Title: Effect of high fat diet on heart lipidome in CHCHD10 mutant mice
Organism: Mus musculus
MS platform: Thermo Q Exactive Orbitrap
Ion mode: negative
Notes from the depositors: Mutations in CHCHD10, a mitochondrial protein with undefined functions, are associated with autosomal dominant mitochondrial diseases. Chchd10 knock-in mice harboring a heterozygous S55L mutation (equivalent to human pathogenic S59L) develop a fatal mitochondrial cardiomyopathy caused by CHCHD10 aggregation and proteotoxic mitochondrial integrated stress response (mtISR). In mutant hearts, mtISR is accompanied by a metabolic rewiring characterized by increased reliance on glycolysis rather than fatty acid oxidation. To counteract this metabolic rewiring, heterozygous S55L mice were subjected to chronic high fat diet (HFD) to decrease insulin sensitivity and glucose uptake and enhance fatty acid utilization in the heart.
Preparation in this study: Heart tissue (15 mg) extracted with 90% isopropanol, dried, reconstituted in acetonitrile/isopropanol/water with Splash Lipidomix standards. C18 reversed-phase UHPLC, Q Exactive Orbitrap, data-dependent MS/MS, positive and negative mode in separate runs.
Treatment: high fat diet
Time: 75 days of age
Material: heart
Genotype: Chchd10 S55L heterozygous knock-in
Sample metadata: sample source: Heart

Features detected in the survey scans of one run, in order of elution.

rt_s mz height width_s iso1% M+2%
1233 725.3797 7.6e4 8 - -
1234 984.5547 9.0e4 16 58 -
1234 778.3575 8.2e4 8 - -
1235 1016.7270 4.6e5 9 57 18
1235 865.5713 3.3e5 9 48 23
1235 790.5769 1.4e5 8 34 -
1235 780.3544 8.3e4 6 - -
1235 838.6341 7.0e4 8 - -
1235 1033.7157 5.9e4 7 71 -
1235 928.5269 5.6e4 6 55 -
1235 393.1723 5.5e4 9 - -
1235 910.5524 5.2e4 7 - -
1236 662.5739 5.0e5 12 38 15
1236 679.5642 4.9e5 10 37 6
1236 762.6038 3.4e5 10 49 17
1236 872.5805 3.0e5 12 44 20
1236 916.5665 2.4e5 12 47 -
1236 652.5457 1.8e5 9 - -
1236 843.5917 1.4e5 12 50 -
1236 712.5666 1.2e5 8 56 -
1236 889.5737 1.1e5 9 - -
1236 890.5730 1.1e5 8 - -
1236 933.5591 1.0e5 5 45 -
1236 862.5555 9.6e4 9 - -
1236 870.6530 9.4e4 16 - -
1236 715.4172 7.8e4 5 55 -
1236 732.5537 7.6e4 9 42 -
1236 940.5658 6.6e4 17 58 -
1236 1372.1472 6.3e4 8 89 -
1236 916.7447 5.9e4 6 - -
1236 894.6237 5.7e4 12 - -
1236 1447.9665 5.6e4 29 - -
1236 843.5465 5.5e4 7 - -
1237 590.5505 2.9e5 10 38 -
1237 826.5608 8.9e4 7 49 -
1237 788.6184 8.7e4 10 51 -
1237 735.4749 8.7e4 9 41 -
1237 299.2592 5.4e4 33 - -
1238 758.5715 5.8e5 10 51 16
1238 822.6043 4.3e5 9 48 -
1238 1058.6997 7.3e4 8 - -
1238 945.6180 6.7e4 6 - -
1238 996.6163 6.2e4 13 85 -
1240 1007.7009 1.0e5 8 65 -
1240 1061.6414 9.2e4 10 - -
1240 800.6226 7.3e4 9 - -
1240 787.5247 6.5e4 9 - -
1240 786.5224 6.3e4 15 - -
1240 980.6818 5.5e4 6 - -
1241 928.6273 3.1e5 13 60 17
1241 877.6294 2.3e5 13 49 21
1241 857.6084 1.8e5 15 - -
1241 936.6695 1.5e5 10 63 -
1241 1010.6421 1.4e5 12 - -
1241 889.6725 9.9e4 10 53 -
1241 959.6431 7.9e4 8 38 -
1241 864.5345 6.9e4 8 - -
1241 1337.8662 6.9e4 8 - -
1241 1370.1313 6.0e4 20 110 -
1241 1451.8605 5.4e4 8 89 -
1241 944.7069 5.4e4 9 - -
1241 1078.6230 5.3e4 8 - -
1241 1055.6229 5.3e4 14 - -
1242 705.5799 4.9e5 10 48 13
1242 872.6842 3.7e5 12 60 -
1242 678.5611 1.6e5 10 - -
1242 770.5337 1.6e5 9 52 -
1242 692.3415 1.1e5 9 - -
1242 877.6756 8.9e4 12 - -
1242 695.5474 8.9e4 17 - -
1242 777.6383 7.9e4 13 - -
1242 1508.1435 7.6e4 7 61 -
1242 845.6483 7.5e4 6 - -
1242 814.5440 7.0e4 13 - -
1242 1009.6252 6.7e4 12 - -
1242 1005.6083 6.5e4 9 - -
1242 1044.6108 6.2e4 9 - -
1242 309.1710 6.0e4 21 - -
1242 918.5854 5.7e4 15 - -
1242 901.7013 5.6e4 9 - -
1243 993.6509 4.7e5 10 57 19
1243 1541.2375 3.0e5 8 106 54
1243 941.6360 2.2e5 10 - -
1243 909.6449 1.4e5 10 - -
1243 774.5826 9.5e4 10 53 -
1243 1407.5589 6.2e4 7 99 -
1243 1320.1170 5.3e4 8 97 -
1243 858.5210 5.1e4 15 - -
1244 796.5484 5.6e5 12 44 -
1244 942.6520 5.0e5 12 51 20
1244 1591.2524 3.2e5 8 92 64
1244 902.6105 2.4e5 12 67 -
1244 851.6142 2.2e5 12 60 -
1244 987.6350 1.7e5 12 61 -
1244 214.4217 1.4e5 9 - -
1244 841.5718 1.3e5 10 - -
1244 998.7531 1.2e5 10 75 -
1244 1002.5976 1.2e5 9 68 -
1244 824.6024 9.1e4 12 - -
1244 971.6525 7.9e4 9 83 -
1244 858.3250 6.2e4 7 - -
1244 970.5978 6.2e4 6 - -
1244 1011.6448 6.1e4 10 - -
1244 932.6248 5.8e4 8 - -
1244 1000.7187 5.7e4 12 - -
1245 863.6487 2.3e5 14 27 -
1245 870.6224 2.2e5 13 57 18
1245 819.6623 8.3e4 9 66 -
1245 650.9507 8.0e4 93 - -
1245 214.6725 6.5e4 9 - -
1245 790.5975 5.6e4 9 - -
1247 910.6553 3.0e5 10 - -
1247 863.6901 2.3e5 10 53 -
1247 712.5660 1.1e5 10 43 -
1248 751.5841 5.4e4 13 - -
1249 814.6423 2.9e5 9 46 13
1249 1164.7552 2.6e5 19 34 -
1249 1515.2227 1.8e5 10 97 60
1249 1565.2354 1.7e5 8 105 -
1249 1394.5489 1.0e5 7 54 -
1249 800.6612 9.1e4 8 - -
1249 784.5866 7.8e4 19 - -
1249 1531.2165 5.5e4 8 - -
1249 1381.5406 5.0e4 7 137 -
1250 915.6278 2.9e5 21 - -
1250 883.6294 2.2e5 12 47 -
1250 883.6927 2.2e5 10 53 -
1250 207.9178 1.5e5 9 - -
1250 979.5910 8.1e4 8 58 -
1250 208.1686 7.3e4 9 - -
1250 1001.2198 5.1e4 13 110 -
1251 704.5610 3.3e5 6 - -
1251 976.5859 1.5e5 12 49 -
1251 972.7412 1.4e5 13 86 -
1251 832.2908 7.0e4 11 - -
1251 1518.2374 6.7e4 8 - -
1251 1111.8475 6.0e4 7 - -
1251 831.0472 5.4e4 9 - -
1251 271.2279 5.1e4 14 - -
1251 649.9534 4.8e4 3 - -
1252 967.6356 5.8e5 13 60 20
1252 889.6190 2.8e5 13 52 35
1252 912.6713 2.5e5 12 56 -
1252 894.6228 1.6e5 11 48 -
1252 1567.2498 1.4e5 15 67 39
1252 983.6101 1.2e5 12 - -
1252 987.7101 7.8e4 8 52 -
1252 776.6187 6.0e4 7 - -
1252 651.9510 5.1e4 14 - -
1254 848.5810 2.0e5 12 50 -
1254 961.6192 1.9e5 13 64 18
1254 840.6568 1.1e5 8 50 -
1254 798.5621 1.0e5 19 45 -
1254 945.6411 7.0e4 11 92 -
1254 974.5956 5.4e4 12 - -
1255 906.6099 9.5e4 13 - -
1255 1018.5962 7.3e4 13 84 -
1255 1029.6055 6.2e4 9 67 -
1255 870.6659 5.4e4 12 - -
1256 1163.7517 3.5e5 18 - -
1256 807.6113 3.4e5 11 30 -
1256 822.5659 2.2e5 9 61 -
1256 984.6257 2.0e5 13 58 14
1256 839.5568 1.3e5 11 - -
1256 792.5930 1.3e5 9 43 -
1256 1035.6245 1.2e5 14 59 19
1256 957.6060 1.1e5 15 39 28
1256 1137.7372 5.1e4 9 70 -
1256 843.5910 4.8e4 18 - -
1257 886.6551 5.2e5 25 65 19
1257 933.6299 1.5e5 13 47 -
1257 680.5447 8.6e4 7 - -
1257 1238.7675 7.6e4 25 - -
1257 604.5261 7.2e4 8 - -
1257 1052.6127 6.7e4 15 55 -
1257 890.5524 5.7e4 7 - -
1257 1001.6148 5.4e4 13 - -
1257 954.6451 5.3e4 12 53 -
1258 1241.7983 1.1e5 13 59 28
1259 1211.7500 2.8e5 17 79 -
1259 769.6245 2.7e5 11 55 -
1259 1279.7361 5.4e4 17 - -
1261 673.5746 2.6e5 14 37 -
1261 1031.7337 2.0e5 12 66 26
1261 750.5828 9.9e4 12 48 -
1261 959.6458 4.8e4 13 - -
1263 692.5456 1.6e5 8 39 -
1263 848.6185 1.2e5 8 - -
1263 1463.9609 8.9e4 21 - -
1263 578.5511 6.3e4 9 - -
1264 798.6035 4.3e5 12 48 12
1264 693.5799 1.7e5 23 - -
1264 708.6163 1.3e5 8 50 -
1264 725.6068 1.2e5 9 42 -
1264 907.6950 1.1e5 13 63 -
1264 866.5901 8.1e4 22 82 -
1264 824.5790 7.8e4 12 53 -
1264 940.5677 5.0e4 9 76 -
1264 698.5863 4.9e4 9 - -
1265 840.5760 3.2e5 11 64 19
1265 676.5896 2.3e5 17 40 16
1265 656.5849 2.2e5 15 46 15
1265 857.5676 1.9e5 11 50 14
1265 872.5807 1.8e5 9 51 -
1265 889.5704 9.5e4 9 - -
1265 882.5463 9.0e4 8 40 -
1265 908.5624 8.4e4 12 66 -
1265 835.5835 7.7e4 9 52 -
1265 646.5562 7.4e4 15 - -
1265 737.5954 6.7e4 15 - -
1265 666.5612 5.8e4 19 - -
1265 763.6108 5.6e4 17 44 -
1267 814.5596 2.8e5 11 53 12
1267 831.5502 1.8e5 9 46 -
1267 743.6092 1.6e5 14 58 -
1267 1036.7531 6.9e4 8 58 -
1267 899.5382 5.4e4 11 - -
1267 830.5435 5.3e4 9 - -
1267 862.5556 5.2e4 15 - -
1268 822.6035 4.0e5 9 50 -
1268 723.5364 3.4e5 9 62 18
1268 927.6792 3.0e5 12 52 16
1268 1004.7274 2.4e5 9 59 23
1268 563.5520 8.6e4 11 48 -
1268 1464.9650 8.3e4 23 - -
1268 1203.7835 6.8e4 13 70 -
1268 875.7279 6.4e4 8 - -
1268 809.5695 6.2e4 9 61 -
1268 750.6368 5.6e4 9 - -
1268 709.5533 5.2e4 7 - -
1269 876.6823 2.7e5 12 48 -
1269 1180.7952 1.8e5 8 59 28
1269 653.5842 1.1e5 9 37 -
1269 944.6693 9.1e4 11 43 -
1269 995.6642 8.6e4 13 55 -
1269 1012.6570 4.8e4 8 - -
1270 871.6630 4.1e5 9 55 16
1270 640.5450 3.3e5 11 - -
1270 844.6467 2.9e5 9 - -
1270 799.6657 5.6e4 12 48 -
1271 922.6601 1.5e5 9 55 32
1271 718.5625 9.8e4 9 45 -
1271 742.5768 9.6e4 13 51 -
1271 865.5711 8.5e4 11 - -
1271 792.5931 8.3e4 9 - -
1271 1081.7495 5.3e4 12 66 -
1272 824.6173 1.2e5 12 42 -
1272 969.6517 7.6e4 9 - -
1274 871.6941 3.9e5 12 52 16
1274 850.6660 2.8e5 11 46 16
1274 901.6640 2.4e5 9 53 -
1274 694.5823 7.8e4 20 - -
1274 939.6844 7.3e4 17 57 -
1274 918.6546 7.3e4 11 56 -
1274 945.6927 5.9e4 7 59 -
1274 773.6534 5.7e4 6 - -
1274 613.5632 5.6e4 13 - -
1275 877.7060 4.1e5 9 58 15
1275 726.5823 1.3e5 11 47 -
1275 823.6487 7.7e4 13 37 -
1276 896.6448 4.0e5 9 68 26
1276 856.6243 1.4e5 8 50 93
1276 1032.6187 5.1e4 8 76 -
1277 930.6546 4.3e5 9 58 15
1277 785.6502 2.7e5 12 54 14
1277 998.6423 1.8e5 9 54 14
1277 947.6451 1.3e5 8 51 -
1277 1049.6410 1.1e5 12 62 -
1277 920.6267 9.1e4 11 56 30
1277 1066.6289 6.5e4 12 52 -
1277 964.6347 5.7e4 9 80 -
1277 1015.6305 5.6e4 7 65 -
1277 990.6046 4.9e4 11 64 -
1278 981.6527 4.2e5 11 55 16
1278 903.6361 2.0e5 11 57 36
1278 929.6385 1.2e5 12 - -
1278 971.6218 9.4e4 11 61 -
1278 975.6356 8.4e4 9 51 -
1278 782.6531 7.9e4 9 57 -
1278 997.6274 6.6e4 11 - -
1280 783.6119 1.4e5 11 25 -
1280 717.6013 1.2e5 10 48 -
1281 1165.7683 2.5e5 17 75 29
1281 627.5327 2.0e5 13 - -
1281 610.5422 1.4e5 13 42 -
1281 635.8831 1.2e5 24 - -
1281 679.5089 1.1e5 6 53 -
1281 636.8800 8.7e4 22 36 -
1281 706.5289 8.0e4 6 43 -
1281 986.7567 7.9e4 11 - -
1281 716.5980 7.0e4 10 - -
1281 600.5132 6.8e4 15 - -
1281 726.6286 6.8e4 13 54 -
1281 600.8974 6.6e4 21 - -
1281 700.6118 5.7e4 10 - -
1281 922.6985 5.6e4 10 66 -
1282 874.5969 1.9e5 11 55 -
1282 265.1482 1.3e5 19 18 -
1282 769.3536 1.2e5 6 - -
1282 254.0649 7.4e4 90 - -
1282 891.5869 7.3e4 23 54 -
1282 754.3585 6.4e4 11 64 108
1282 942.5853 5.2e4 8 47 -
1283 820.6467 4.6e5 10 45 -
1283 893.6684 3.2e5 8 68 25
1283 249.9783 1.4e5 167 - -
1283 271.0551 7.5e4 25 - -
1283 601.8963 7.3e4 25 - -
1283 683.5309 6.9e4 8 - -
1283 962.6906 5.8e4 10 75 -
1284 682.5305 7.9e4 8 - -
1284 896.6819 7.3e4 10 46 -
1284 713.6067 7.1e4 8 46 -
1287 780.3739 1.4e5 11 41 97
1288 687.5903 5.7e4 13 68 -
1288 1057.7501 5.4e4 9 - -
1289 602.8923 1.6e5 20 45 -
1289 1139.7534 1.1e5 9 47 21
1289 893.6025 5.7e4 9 - -
1290 1213.7664 1.5e5 15 68 -
1290 1086.7279 7.1e4 8 77 -
1291 235.9263 9.0e4 53 - -
1291 836.6165 6.4e4 7 - -
1291 596.5634 5.5e4 8 - -
1293 1018.7427 4.4e5 8 52 24
1293 752.5513 2.9e5 9 59 14
1293 737.4908 2.0e5 9 41 -
1293 779.6518 1.7e5 11 51 -
1293 904.7451 1.1e5 9 58 -
1293 805.5858 9.8e4 13 - -
1293 790.6337 8.1e4 9 39 -
1293 727.4616 7.7e4 9 51 -
1293 876.6125 7.7e4 11 - -
1293 746.5150 6.0e4 21 55 -
1293 786.6027 6.0e4 9 56 -
1293 932.7761 5.7e4 11 58 -
1293 956.6598 5.4e4 11 68 -
1293 1222.1197 5.0e4 6 - -
1294 644.5959 2.7e5 8 46 -
1294 717.4326 2.2e5 9 52 58
1294 824.5807 2.0e5 9 48 -
1294 753.4097 1.4e5 8 58 109
1294 918.7608 1.2e5 8 - -
1294 769.4650 9.4e4 9 - -
1294 789.5220 8.0e4 7 - -
1294 1101.7348 7.0e4 7 43 -
1294 956.7752 6.8e4 8 - -
1294 886.7519 6.8e4 7 64 -
1294 972.7364 6.0e4 9 - -
1294 670.6004 6.0e4 15 - -
1294 807.4378 5.9e4 6 - -
1294 805.4408 5.8e4 6 - -
1294 805.4782 5.5e4 6 - -
1294 666.5684 5.2e4 6 - -
1294 733.4962 5.1e4 6 - -
1294 757.4049 5.1e4 7 - -
1294 964.7022 4.8e4 9 - -
1295 888.6711 4.3e5 12 57 19
1295 1217.7986 1.9e5 19 79 28
1295 1466.9736 1.7e5 236 - -
1295 841.5706 1.4e5 9 51 -
1295 830.6746 1.1e5 9 - -
1295 410.1622 8.6e4 18 - -
1295 771.4619 8.0e4 9 40 -
1295 953.6965 7.8e4 12 - -
1295 393.1724 7.7e4 40 - -
1295 781.4232 6.4e4 7 - -
1295 905.6612 6.2e4 11 57 -
1295 1026.7535 5.6e4 11 82 -
1295 845.6111 5.4e4 12 - -
1296 885.7075 3.9e5 11 68 15
1296 798.5641 1.1e5 9 - -
1296 815.5538 9.9e4 7 31 -
1296 743.4479 7.9e4 8 63 -
1296 779.4244 5.1e4 6 - -
1297 879.6466 7.4e4 11 - -
1297 819.5886 5.1e4 9 - -
1298 872.6395 4.4e5 11 47 16
1298 938.6866 3.9e5 9 56 22
1298 618.5811 2.7e5 11 58 -
1298 848.6951 1.7e5 9 - -
1298 864.6645 1.3e5 12 40 27
1298 623.5760 8.7e4 7 - -
1298 622.5787 5.2e4 9 - -
1298 942.6880 5.0e4 8 - -
1300 874.7004 4.8e5 8 52 -
1300 1007.7330 3.2e5 12 63 24
1300 891.6858 1.1e5 9 58 -
1300 834.6436 1.1e5 8 - -
1300 910.6618 1.0e5 9 - -
1300 805.6699 9.5e4 9 67 -
1300 720.3715 8.9e4 8 43 -
1300 763.5066 8.0e4 9 - -
1300 902.6975 5.8e4 16 - -
1300 1467.9807 5.4e4 57 - -
1301 903.7163 5.4e4 9 - -
1302 749.5888 3.3e5 9 60 17
1302 911.6618 2.1e5 11 45 -
1302 934.6406 1.8e5 14 - -
1302 1063.6558 1.6e5 13 58 -
